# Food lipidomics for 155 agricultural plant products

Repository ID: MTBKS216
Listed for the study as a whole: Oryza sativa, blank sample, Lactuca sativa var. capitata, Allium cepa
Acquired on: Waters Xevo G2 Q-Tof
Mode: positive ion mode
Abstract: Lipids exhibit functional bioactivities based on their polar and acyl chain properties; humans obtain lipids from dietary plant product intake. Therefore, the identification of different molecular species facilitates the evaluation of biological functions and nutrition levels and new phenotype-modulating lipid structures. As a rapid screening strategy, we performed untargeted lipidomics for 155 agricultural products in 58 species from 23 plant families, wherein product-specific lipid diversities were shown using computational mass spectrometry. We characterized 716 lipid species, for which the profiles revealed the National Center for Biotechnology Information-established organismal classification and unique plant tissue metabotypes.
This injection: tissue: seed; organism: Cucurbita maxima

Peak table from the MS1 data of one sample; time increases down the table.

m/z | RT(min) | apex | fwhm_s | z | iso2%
167.034 | 12.52 | 6.5e2 | 5 | - | -
834.744 | 12.52 | 4.7e2 | 3 | - | -
237.170 | 12.52 | 4.2e2 | 2 | - | -
450.331 | 12.52 | 2.2e2 | 3 | - | -
1019.969 | 12.53 | 2.2e3 | 7 | - | -
820.738 | 12.53 | 9.6e2 | 3 | - | -
898.752 | 12.53 | 9.4e2 | 3 | - | -
900.806 | 12.53 | 8.4e2 | 5 | - | -
851.780 | 12.53 | 6.3e2 | 2 | - | -
782.738 | 12.53 | 5.4e2 | 2 | - | -
125.933 | 12.53 | 5.1e2 | 2 | - | -
384.346 | 12.53 | 4.0e2 | 7 | - | -
862.785 | 12.53 | 3.5e2 | 2 | - | -
1061.011 | 12.53 | 3.2e2 | 2 | - | -
811.764 | 12.53 | 2.9e2 | 3 | - | -
102.091 | 12.53 | 9.3e2 | 7 | - | -
797.731 | 12.53 | 6.7e2 | 3 | - | -
754.708 | 12.53 | 4.4e2 | 3 | - | -
865.790 | 12.53 | 2.9e2 | 3 | - | -
846.762 | 12.53 | 2.7e2 | 3 | - | -
199.165 | 12.53 | 2.6e2 | 2 | - | -
183.103 | 12.53 | 2.2e2 | 2 | - | -
228.196 | 12.54 | 2.5e3 | 12 | - | -
836.773 | 12.54 | 9.6e2 | 5 | - | -
834.761 | 12.54 | 7.6e2 | 2 | 1 | 88
848.770 | 12.54 | 6.3e2 | 1 | - | -
182.190 | 12.54 | 5.6e2 | 2 | - | -
123.932 | 12.54 | 5.2e2 | 2 | - | -
327.077 | 12.54 | 4.1e2 | 3 | - | -
906.847 | 12.54 | 2.6e2 | 2 | - | -
838.755 | 12.54 | 4.0e2 | 2 | - | -
718.547 | 12.54 | 3.4e2 | 3 | - | -
485.441 | 12.54 | 3.0e2 | 4 | - | -
504.321 | 12.54 | 2.8e2 | 5 | - | -
849.764 | 12.55 | 8.1e2 | 4 | - | -
821.748 | 12.55 | 4.0e2 | 2 | - | -
693.443 | 12.55 | 3.6e2 | 5 | - | -
116.106 | 12.55 | 3.5e2 | 2 | - | -
156.139 | 12.55 | 2.9e2 | 5 | - | -
715.433 | 12.55 | 2.7e2 | 3 | - | -
900.767 | 12.55 | 6.4e2 | 2 | - | -
692.523 | 12.55 | 5.5e2 | 2 | - | -
691.509 | 12.55 | 4.7e2 | 4 | - | -
311.162 | 12.55 | 4.4e2 | 3 | - | -
849.747 | 12.55 | 3.3e2 | 2 | - | -
173.114 | 12.55 | 3.0e2 | 2 | - | -
207.150 | 12.55 | 3.0e2 | 2 | - | -
863.765 | 12.55 | 2.7e2 | 3 | - | -
241.203 | 12.56 | 1.7e3 | 17 | - | -
768.692 | 12.56 | 8.2e2 | 5 | - | -
896.781 | 12.56 | 3.5e2 | 2 | - | -
372.321 | 12.56 | 2.8e2 | 2 | - | -
1024.920 | 12.56 | 2.4e2 | 3 | - | -
427.375 | 12.56 | 2.3e3 | 10 | - | -
781.726 | 12.56 | 9.0e2 | 2 | - | -
822.758 | 12.56 | 7.4e2 | 3 | - | -
328.263 | 12.56 | 5.2e2 | 2 | - | -
101.062 | 12.56 | 2.8e2 | 2 | - | -
839.780 | 12.56 | 2.4e2 | 3 | - | -
193.143 | 12.56 | 7.5e2 | 3 | - | -
393.291 | 12.56 | 4.2e2 | 4 | - | -
697.480 | 12.56 | 4.0e2 | 3 | - | -
520.295 | 12.56 | 4.0e2 | 2 | - | -
340.397 | 12.56 | 2.8e2 | 3 | - | -
185.121 | 12.56 | 2.0e2 | 3 | - | -
371.310 | 12.57 | 6.2e2 | 2 | - | -
903.817 | 12.57 | 5.6e2 | 2 | - | -
1045.971 | 12.57 | 3.5e2 | 2 | - | -
229.200 | 12.57 | 3.4e2 | 4 | - | -
864.797 | 12.57 | 3.3e2 | 3 | - | -
1023.942 | 12.57 | 2.1e2 | 1 | - | -
900.794 | 12.57 | 1.4e3 | 2 | - | -
874.773 | 12.57 | 1.2e3 | 3 | - | -
850.788 | 12.57 | 7.9e2 | 4 | - | -
413.267 | 12.57 | 6.8e2 | 3 | - | -
226.183 | 12.57 | 4.6e2 | 1 | - | -
695.461 | 12.57 | 4.3e2 | 2 | - | -
205.089 | 12.57 | 3.3e2 | 2 | - | -
793.700 | 12.57 | 3.3e2 | 4 | - | -
177.057 | 12.57 | 2.2e2 | 2 | - | -
420.319 | 12.58 | 1.6e3 | 8 | - | -
517.292 | 12.58 | 1.4e3 | 3 | - | -
796.730 | 12.58 | 9.1e2 | 2 | - | -
717.513 | 12.58 | 5.0e2 | 2 | - | -
399.345 | 12.58 | 1.2e3 | 6 | - | -
902.787 | 12.58 | 1.0e3 | 3 | - | -
836.744 | 12.58 | 9.3e2 | 2 | - | -
808.734 | 12.58 | 8.2e2 | 5 | - | -
862.766 | 12.58 | 6.7e2 | 1 | - | -
692.531 | 12.58 | 5.5e2 | 3 | - | -
795.720 | 12.58 | 4.8e2 | 4 | - | -
139.053 | 12.58 | 4.6e2 | 4 | - | -
312.362 | 12.58 | 4.4e2 | 4 | - | -
166.958 | 12.58 | 4.3e2 | 4 | - | -
130.051 | 12.58 | 4.1e2 | 5 | - | -
691.533 | 12.58 | 2.8e2 | 2 | - | -
444.404 | 12.59 | 1.0e3 | 5 | 1 | -
338.341 | 12.59 | 8.4e2 | 3 | - | -
207.165 | 12.59 | 5.8e2 | 3 | - | -
477.373 | 12.59 | 5.7e2 | 3 | - | -
